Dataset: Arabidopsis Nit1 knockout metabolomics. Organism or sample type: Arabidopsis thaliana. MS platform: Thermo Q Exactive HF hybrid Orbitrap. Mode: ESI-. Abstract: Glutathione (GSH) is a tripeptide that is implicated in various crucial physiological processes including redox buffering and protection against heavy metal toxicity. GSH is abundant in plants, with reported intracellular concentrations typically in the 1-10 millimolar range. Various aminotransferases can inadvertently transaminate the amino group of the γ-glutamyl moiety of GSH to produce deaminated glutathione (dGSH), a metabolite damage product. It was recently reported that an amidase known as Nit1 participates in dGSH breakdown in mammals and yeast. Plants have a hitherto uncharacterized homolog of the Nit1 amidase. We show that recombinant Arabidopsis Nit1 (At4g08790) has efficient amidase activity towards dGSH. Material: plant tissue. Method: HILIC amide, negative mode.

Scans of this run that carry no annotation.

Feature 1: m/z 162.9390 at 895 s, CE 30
61.987: 999

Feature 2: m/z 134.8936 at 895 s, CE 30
69.168: 22
77.091: 24
101.611: 20
116.607: 18
128.288: 23
134.894: 999

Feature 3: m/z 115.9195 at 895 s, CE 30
68.015: 209
72.904: 225
115.920: 999

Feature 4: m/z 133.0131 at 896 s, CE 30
71.013: 690
86.014: 83
115.003: 999
133.014: 151

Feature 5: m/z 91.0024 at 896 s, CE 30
51.365: 890
60.983: 958
65.972: 999

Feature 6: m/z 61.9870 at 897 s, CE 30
61.987: 999

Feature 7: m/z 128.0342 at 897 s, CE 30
76.236: 20
128.034: 999

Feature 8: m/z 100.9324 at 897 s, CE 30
59.013: 28
71.012: 16
73.028: 58
100.932: 999

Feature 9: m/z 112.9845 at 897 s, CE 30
58.221: 722
68.994: 999
75.376: 476
85.459: 587

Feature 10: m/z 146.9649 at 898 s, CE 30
61.987: 999

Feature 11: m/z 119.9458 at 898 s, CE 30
61.987: 999

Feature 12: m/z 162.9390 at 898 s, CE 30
61.987: 999

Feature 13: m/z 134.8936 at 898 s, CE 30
71.922: 19
110.124: 16
129.893: 17
134.894: 999

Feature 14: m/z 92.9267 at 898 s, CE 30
63.858: 159
79.214: 146
92.927: 999

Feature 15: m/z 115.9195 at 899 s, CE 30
54.712: 259
60.179: 215
68.691: 234
86.553: 198
89.013: 269
105.269: 234
115.920: 999

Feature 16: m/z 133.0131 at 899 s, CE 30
51.075: 81
71.013: 517
115.002: 999
133.013: 192

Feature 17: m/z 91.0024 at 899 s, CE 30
60.268: 901
63.108: 909
67.996: 924
69.632: 921
83.988: 999
88.706: 891

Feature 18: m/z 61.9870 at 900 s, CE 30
61.987: 999

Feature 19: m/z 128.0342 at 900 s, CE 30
68.540: 20
78.029: 22
96.747: 19
128.034: 999

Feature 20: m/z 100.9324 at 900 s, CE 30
73.028: 71
85.909: 13
100.932: 999
